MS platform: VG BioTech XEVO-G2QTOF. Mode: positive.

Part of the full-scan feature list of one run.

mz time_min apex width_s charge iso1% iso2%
129.054 0.93 2.7e3 6 - - -
127.038 0.93 1.6e3 8 - - -
134.081 0.93 1.5e3 7 - - -
261.036 0.93 1.4e3 6 - - -
247.058 0.93 1.1e3 6 - - -
204.087 0.93 1.1e3 7 - - -
490.178 0.93 8.9e2 6 - - -
381.079 0.95 2.0e4 9 1 13 9
345.130 0.95 4.9e3 8 1 14 -
187.107 0.95 2.6e3 4 - - -
157.049 0.95 2.1e3 6 - - -
111.044 0.95 2.0e3 7 - - -
124.039 0.95 1.3e3 4 - - -
145.049 0.95 1.2e3 6 - - -
325.115 0.95 1.0e3 8 - - -
206.101 0.95 9.8e2 8 - - -
264.108 0.97 1.6e4 5 - - -
262.092 0.97 1.5e4 5 1 13 -
246.097 0.97 1.4e4 5 - - -
84.044 0.97 8.0e3 6 1 4 -
523.178 0.97 5.1e3 5 - - -
442.156 0.97 5.0e3 5 - - -
82.029 0.97 4.4e3 5 - - -
100.039 0.97 2.8e3 6 - - -
144.102 0.97 2.7e3 6 - - -
245.084 0.97 1.9e3 8 - - -
130.086 0.97 1.5e3 9 - - -
174.076 0.97 1.4e3 5 - - -
424.145 0.97 1.1e3 9 - - -
174.113 0.97 1.0e3 5 - - -
142.086 0.99 4.6e3 4 - - -
302.064 0.99 3.6e3 8 1 10 -
118.086 0.99 2.9e3 4 - - -
300.049 0.99 1.4e3 9 - - -
460.203 0.99 1.3e3 7 - - -
381.187 0.99 1.0e3 4 - - -
160.060 1.09 2.4e3 6 - - -
189.040 1.10 1.0e3 16 1 12 -
188.092 1.16 2.0e3 8 1 19 -
118.086 1.21 1.5e3 5 1 6 -
157.013 1.21 1.0e3 13 - - -
144.102 1.26 3.8e3 4 1 8 4
129.018 1.26 2.5e3 7 - - -
130.086 1.29 1.9e3 6 - - -
160.060 1.29 1.6e3 6 - - -
142.086 1.30 5.0e3 5 1 8 -
100.039 1.34 1.8e3 8 1 6 -
244.081 1.35 1.1e4 7 1 14 -
262.092 1.35 1.1e4 7 1 12 -
523.177 1.35 8.5e3 5 1 21 -
442.156 1.35 4.3e3 6 1 14 8
343.113 1.35 3.3e3 6 - - -
82.029 1.35 2.9e3 7 - - -
576.088 1.35 1.0e3 6 1 45 -
345.129 1.37 2.8e3 7 1 18 -
300.049 1.37 1.7e3 6 - - -
226.069 1.39 1.1e3 7 - - -
347.145 1.43 3.3e3 6 1 13 -
302.063 1.43 3.0e3 10 1 13 9
264.108 1.46 1.0e4 7 1 13 -
246.097 1.46 7.5e3 8 - - -
84.044 1.46 4.8e3 8 1 6 -
162.075 1.46 1.1e3 8 1 16 -
444.170 1.46 1.1e3 6 1 14 -
129.018 1.51 2.5e3 8 1 8 -
139.003 1.53 1.9e3 7 1 6 -
188.092 1.60 2.3e3 11 1 10 -
160.108 1.60 2.9e3 8 1 10 -
245.112 1.62 9.8e2 5 - - -
130.050 1.74 9.2e2 16 - - -
332.133 1.75 1.0e3 5 - - -
181.050 1.76 9.4e2 7 - - -
165.054 1.77 1.4e3 6 - - -
182.081 1.79 3.2e3 6 - - -
121.065 1.82 1.3e5 6 1 9 1
138.091 1.82 2.8e4 6 1 9 -
170.044 1.82 2.1e3 8 1 10 -
307.084 1.83 8.5e2 6 2 33 -
268.105 1.87 4.6e3 6 - - -
132.102 1.88 9.4e3 6 1 7 -
86.097 1.88 2.2e3 7 - - -
268.103 1.89 2.4e3 8 - - -
284.100 1.91 9.3e2 5 - - -
152.056 1.92 1.9e3 4 - - -
186.076 1.93 3.1e3 6 1 8 -
125.023 1.93 9.2e2 5 - - -
341.135 1.93 9.1e2 4 - - -
143.034 1.94 2.3e3 6 1 7 -
619.210 1.94 1.3e3 6 1 25 -
188.092 1.97 1.4e4 5 1 10 -
552.174 2.00 1.0e3 7 1 20 -
203.081 2.01 4.9e3 5 1 10 -
221.092 2.01 4.3e3 5 - - -
175.086 2.01 2.2e3 5 - - -
180.087 2.01 9.5e2 4 - - -
151.075 2.05 3.5e4 4 1 9 1
168.101 2.06 1.1e4 4 1 10 1
383.144 2.06 1.1e3 3 - - -
181.049 2.09 1.4e3 6 1 12 -
342.139 2.10 1.8e3 3 1 12 -
88.112 2.15 2.3e3 4 - - -
605.235 2.15 1.2e3 9 - - -
249.123 2.15 1.9e3 9 1 23 -
355.099 2.17 8.6e2 3 - - -
163.039 2.17 2.0e3 9 - - -
139.039 2.18 1.5e3 3 1 8 -
413.191 2.19 1.1e3 2 1 25 -
368.102 2.21 1.2e3 4 - - -
251.139 2.22 4.5e4 4 1 17 2
234.113 2.23 1.3e3 3 - - -
308.197 2.24 3.1e3 7 1 22 -
167.070 2.24 1.0e3 6 1 17 -
166.086 2.29 4.5e4 5 1 12 -
120.080 2.29 2.2e4 5 1 9 -
149.059 2.29 1.4e3 4 - - -
454.647 2.29 8.8e2 7 - - -
542.223 2.30 1.1e3 2 - - -
301.610 2.31 1.3e3 4 2 28 -
304.138 2.31 1.1e3 5 - - -
206.048 2.31 9.8e2 9 - - -
188.037 2.33 3.4e3 3 - - -
197.081 2.33 3.3e3 5 1 10 -
227.103 2.37 1.2e3 6 - - -
278.606 2.38 1.4e3 6 - - -
389.160 2.39 1.1e3 6 2 39 -
279.134 2.39 4.6e3 4 1 19 -
113.060 2.39 8.7e2 3 - - -
220.118 2.42 3.5e3 4 - - -
155.034 2.42 1.5e3 6 - - -
251.139 2.43 1.4e5 5 1 15 2
234.113 2.43 3.5e3 5 - - -
163.039 2.43 2.1e3 6 - - -
250.129 2.43 2.1e3 5 - - -
155.033 2.43 1.0e3 5 - - -
250.190 2.43 8.6e2 5 - - -
115.039 2.45 1.1e3 3 - - -
249.123 2.49 1.5e4 5 - - -
125.065 2.49 2.0e3 5 - - -
235.144 2.51 7.1e3 5 - - -
219.050 2.51 2.6e3 7 - - -
277.599 2.51 1.2e3 6 2 29 -
180.101 2.56 2.7e3 3 1 15 -
206.045 2.56 1.6e3 4 1 5 -
122.096 2.57 2.7e3 4 1 9 -
105.069 2.58 3.0e3 3 - - -
158.961 2.61 1.2e3 13 - - -
165.091 2.65 2.6e3 5 - - -
182.116 2.65 8.9e2 3 1 18 -
178.050 2.65 1.9e3 6 - - -
239.095 2.67 5.0e3 5 - - -
193.133 2.67 2.4e3 5 - - -
350.206 2.67 1.4e3 5 - - -
179.034 2.67 1.2e3 5 - - -
151.075 2.67 1.0e3 5 - - -
163.039 2.71 6.8e4 6 1 10 1
265.155 2.71 3.6e4 6 1 17 -
355.102 2.71 1.7e4 6 1 20 -
183.065 2.71 2.4e3 7 - - -
177.054 2.71 2.3e3 6 - - -
181.049 2.71 1.6e3 6 - - -
393.057 2.71 1.4e3 7 1 20 -
353.086 2.71 1.1e3 7 - - -
325.093 2.71 9.9e2 6 - - -
448.193 2.73 3.7e3 3 - - -
287.115 2.75 3.6e3 4 - - -
132.044 2.75 1.1e3 3 - - -
660.174 2.76 1.5e3 7 1 22 -
188.070 2.78 3.9e4 5 1 13 -
205.097 2.78 2.2e4 4 1 14 -
146.060 2.78 8.5e2 5 - - -
135.080 2.82 3.6e5 7 1 10 1
105.070 2.82 1.8e3 5 - - -
152.107 2.84 4.1e4 7 1 11 -
709.199 2.88 1.7e3 4 - - -
205.093 2.88 8.8e2 6 - - -
177.054 2.89 2.2e3 6 - - -
265.155 2.91 2.3e4 6 1 18 -
319.152 2.91 3.6e3 7 1 20 -
773.214 2.96 2.0e4 5 1 37 10
137.059 2.96 2.0e3 4 - - -
325.094 2.96 1.3e3 8 - - -
235.144 2.97 4.8e3 5 1 15 -
840.320 3.03 1.1e3 9 - - -
757.220 3.04 2.5e4 5 1 37 10
147.044 3.04 9.9e3 4 1 9 -
449.109 3.04 1.3e3 5 - - -
611.161 3.04 1.2e3 4 - - -
309.092 3.04 8.8e2 6 - - -
181.049 3.08 1.4e3 8 - - -
163.039 3.10 1.3e5 6 1 11 -
355.103 3.10 7.5e4 6 1 19 3
393.059 3.10 4.1e3 7 - - -
353.087 3.10 3.6e3 7 1 24 -
219.149 3.14 6.1e3 5 - - -
449.108 3.14 1.8e3 7 - - -
165.054 3.14 1.7e3 5 - - -
757.221 3.16 5.5e4 6 1 37 11
468.214 3.16 4.5e3 6 1 35 -
322.122 3.16 3.1e3 5 - - -
611.164 3.16 2.9e3 6 - - -
177.054 3.23 1.7e4 5 1 14 -
191.108 3.25 1.1e3 10 - - -
408.180 3.26 5.4e3 5 1 20 -
209.117 3.26 4.0e3 9 - - -
456.071 3.26 1.2e3 4 - - -
420.186 3.28 7.8e3 6 1 17 -
441.115 3.28 6.9e3 5 - - -
295.102 3.28 4.0e3 4 - - -
448.218 3.28 2.4e3 5 - - -
403.158 3.28 9.8e2 6 - - -
195.065 3.31 2.5e3 5 1 12 -
472.241 3.31 1.3e3 7 1 39 -
248.093 3.36 2.2e3 7 1 14 -
227.128 3.37 2.4e3 5 - - -
197.118 3.37 1.1e3 4 - - -
427.137 3.37 1.0e3 13 - - -
393.064 3.38 1.3e3 5 - - -
606.271 3.38 1.1e3 5 - - -
163.039 3.40 2.8e4 4 1 9 -
355.103 3.40 4.1e3 4 1 15 -
624.287 3.40 2.3e3 6 1 37 17
209.154 3.40 1.8e3 4 - - -
468.214 3.40 1.6e3 6 1 27 -
470.230 3.41 4.2e3 7 1 29 -
179.034 3.41 3.0e3 4 - - -
353.088 3.41 2.5e3 4 - - -
193.069 3.41 1.0e3 4 - - -
207.138 3.49 5.7e3 3 1 14 -
329.105 3.49 1.4e3 3 1 23 -
211.132 3.49 1.4e3 5 - - -
400.219 3.49 9.5e2 4 - - -
147.044 3.52 1.2e4 3 1 11 -
339.108 3.52 5.4e3 4 1 13 -
626.299 3.54 1.4e3 6 1 26 -
158.961 3.54 9.9e2 29 - - -
235.181 3.57 3.0e4 6 1 14 2
163.039 3.57 3.9e3 5 1 10 -
337.092 3.57 1.8e3 5 - - -
153.055 3.58 4.4e3 4 - - -
295.103 3.58 3.6e3 4 - - -
464.177 3.58 1.8e3 5 - - -
486.108 3.58 1.3e3 4 1 46 -
209.116 3.62 1.4e3 5 1 13 -
492.209 3.62 1.1e3 6 - - -
219.175 3.65 1.6e3 4 - - -
201.164 3.65 2.2e3 4 1 15 -
381.226 3.65 9.6e2 3 - - -
688.260 3.65 8.6e2 3 1 41 -
706.273 3.66 1.5e3 3 - - -
177.054 3.70 4.3e3 4 1 12 -
369.116 3.70 1.4e3 4 - - -
434.202 3.71 3.0e3 5 - - -
455.132 3.71 2.6e3 5 - - -
462.234 3.71 8.7e2 2 - - -
543.226 3.73 1.8e3 12 - - -
625.382 3.73 9.5e2 5 - - -
219.149 3.76 1.7e4 6 1 15 -
209.117 3.76 1.2e3 7 - - -
195.100 3.76 9.9e2 7 - - -
223.098 3.76 9.4e2 6 - - -
202.126 3.76 9.4e2 6 - - -
933.267 3.76 9.1e2 7 - - -
295.103 3.78 1.5e4 6 1 12 -
265.093 3.78 8.2e3 7 - - -
427.145 3.78 6.8e3 6 - - -
259.081 3.78 6.3e3 6 1 11 -
395.192 3.78 6.2e3 4 - - -
263.149 3.78 5.8e3 6 - - -
789.377 3.78 5.7e3 4 - - -
689.288 3.78 4.7e3 4 - - -
440.249 3.78 4.3e3 5 1 20 -
247.081 3.78 2.9e3 4 - - -
589.200 3.78 2.9e3 6 - - -
97.028 3.78 2.5e3 6 1 7 -
241.071 3.78 2.4e3 6 - - -
557.247 3.78 2.2e3 6 - - -
133.049 3.78 2.2e3 6 - - -
145.050 3.78 2.1e3 6 - - -
233.139 3.78 2.1e3 5 - - -
127.039 3.78 1.9e3 7 - - -
174.075 3.78 1.8e3 6 - - -
163.059 3.78 1.8e3 7 - - -
115.040 3.78 1.6e3 6 - - -
457.157 3.78 1.6e3 4 - - -
528.239 3.78 1.3e3 7 - - -
842.286 3.78 1.2e3 5 1 30 -
85.028 3.78 1.0e3 7 - - -
412.217 3.80 1.2e4 7 1 18 -
433.147 3.80 9.9e3 9 - - -
147.044 3.80 8.2e3 5 - - -
502.292 3.80 4.3e3 4 - - -
339.107 3.80 2.1e3 5 - - -
620.246 3.80 1.2e3 11 1 46 -
223.061 3.80 1.2e3 9 - - -
435.147 3.80 9.8e2 5 - - -
448.102 3.82 1.3e3 11 - - -
201.165 3.82 1.2e3 7 - - -
417.175 3.82 8.7e2 9 - - -
224.165 3.84 5.2e3 5 1 13 -
327.092 3.88 1.8e3 8 - - -
624.283 3.88 1.7e3 6 - - -
309.080 3.88 1.2e3 6 - - -
467.230 3.88 8.9e2 8 1 18 -
327.088 3.90 1.2e3 10 - - -
611.161 3.92 1.1e5 5 1 30 8
303.050 3.92 3.4e4 5 1 18 2
465.103 3.92 2.5e4 5 1 23 -
449.108 3.92 3.0e3 5 1 23 -
301.035 3.92 9.6e2 5 - - -
314.138 3.94 6.7e3 6 1 23 -
476.190 3.96 1.9e3 6 - - -
344.149 3.99 8.1e3 5 1 28 4
206.081 4.02 2.4e3 5 1 15 -
252.085 4.02 1.4e3 4 - - -
375.183 4.04 9.2e2 5 - - -
175.148 4.07 1.0e3 2 - - -
467.228 4.07 2.8e3 4 1 22 -
303.049 4.07 2.8e3 6 - - -
465.098 4.07 1.8e3 6 - - -
413.342 4.09 2.3e3 6 - - -
411.324 4.09 2.2e3 5 1 20 -
329.249 4.09 2.2e3 7 - - -
573.380 4.09 2.0e3 6 1 27 -
311.237 4.09 1.9e3 5 - - -
555.367 4.09 1.8e3 5 - - -
753.329 4.09 1.3e3 5 1 47 25
393.315 4.09 1.2e3 6 - - -
933.508 4.09 9.4e2 3 - - -
476.193 4.11 2.1e3 6 1 31 -
201.163 4.15 1.1e3 26 1 20 -
314.137 4.15 1.0e3 9 - - -
606.276 4.16 1.3e3 9 - - -
595.167 4.19 9.7e4 5 1 30 8
287.055 4.19 3.6e4 5 1 18 -
449.108 4.19 2.8e4 5 1 22 4
433.113 4.19 2.5e3 4 - - -
506.201 4.21 3.7e3 4 - - -
344.148 4.21 1.3e3 4 - - -
435.162 4.24 2.8e3 6 - - -
415.236 4.24 8.9e2 6 - - -
608.290 4.28 2.4e3 9 1 35 -
185.082 4.28 1.6e3 9 - - -
167.070 4.28 1.2e3 5 - - -
592.294 4.30 3.0e3 6 1 30 16
583.219 4.30 2.7e3 7 - - -
185.080 4.30 1.2e3 6 - - -
254.152 4.30 9.7e2 4 - - -
371.203 4.30 8.5e2 4 - - -
606.271 4.31 1.6e3 4 1 37 -
303.121 4.33 2.4e3 4 - - -
526.207 4.33 1.5e3 7 1 22 -
610.293 4.33 1.0e3 8 1 43 -
624.281 4.34 1.6e3 3 - - -
562.192 4.36 1.2e4 4 1 33 -
585.237 4.36 2.5e3 4 - - -
169.086 4.36 2.1e3 5 1 10 -
592.203 4.38 1.2e4 6 - - -
314.137 4.38 1.7e3 5 - - -
287.054 4.38 1.5e3 5 - - -
626.302 4.42 2.1e3 4 - - -
191.143 4.44 8.9e2 13 - - -
209.153 4.46 1.7e3 3 - - -
933.267 4.46 1.1e3 3 - - -
711.269 4.49 1.6e3 4 1 33 -
576.299 4.52 1.1e4 4 1 29 -
594.306 4.52 2.7e3 7 - - -
590.289 4.52 1.6e3 5 - - -
562.192 4.55 5.0e3 5 1 32 -
739.348 4.55 2.3e3 7 - - -
624.284 4.57 4.0e4 6 1 36 -
606.273 4.57 8.7e3 6 1 34 -
574.283 4.57 2.9e3 8 1 19 -
583.221 4.57 2.2e3 6 1 17 -
443.314 4.57 1.1e3 16 - - -
592.293 4.60 5.7e3 14 1 32 -
626.303 4.60 1.4e3 10 - - -
167.070 4.60 9.2e2 4 - - -
608.289 4.62 7.5e4 10 1 37 12
590.278 4.62 3.4e4 8 - - -
422.198 4.62 4.9e3 5 - - -
593.288 4.62 2.4e3 12 - - -
572.261 4.62 1.0e3 10 - - -
573.273 4.64 9.1e2 10 - - -
205.089 4.68 5.4e3 6 - - -
83.085 4.68 1.2e3 6 - - -
175.149 4.68 1.0e3 6 - - -
347.055 4.68 9.1e2 5 - - -
407.257 4.70 1.7e3 3 - - -
737.330 4.72 2.0e4 5 1 42 15
457.208 4.72 3.2e3 17 1 28 -
342.154 4.72 1.7e3 3 - - -
753.327 4.74 1.6e4 5 1 39 5
719.322 4.74 2.1e3 8 - - -
209.153 4.74 1.3e3 10 - - -
640.276 4.74 9.6e2 5 1 40 -
457.206 4.76 5.3e3 9 1 17 -
191.144 4.76 3.6e3 6 1 16 -
425.305 4.76 1.8e3 7 - - -
421.183 4.76 1.5e3 6 - - -
783.381 4.76 1.4e3 6 - - -
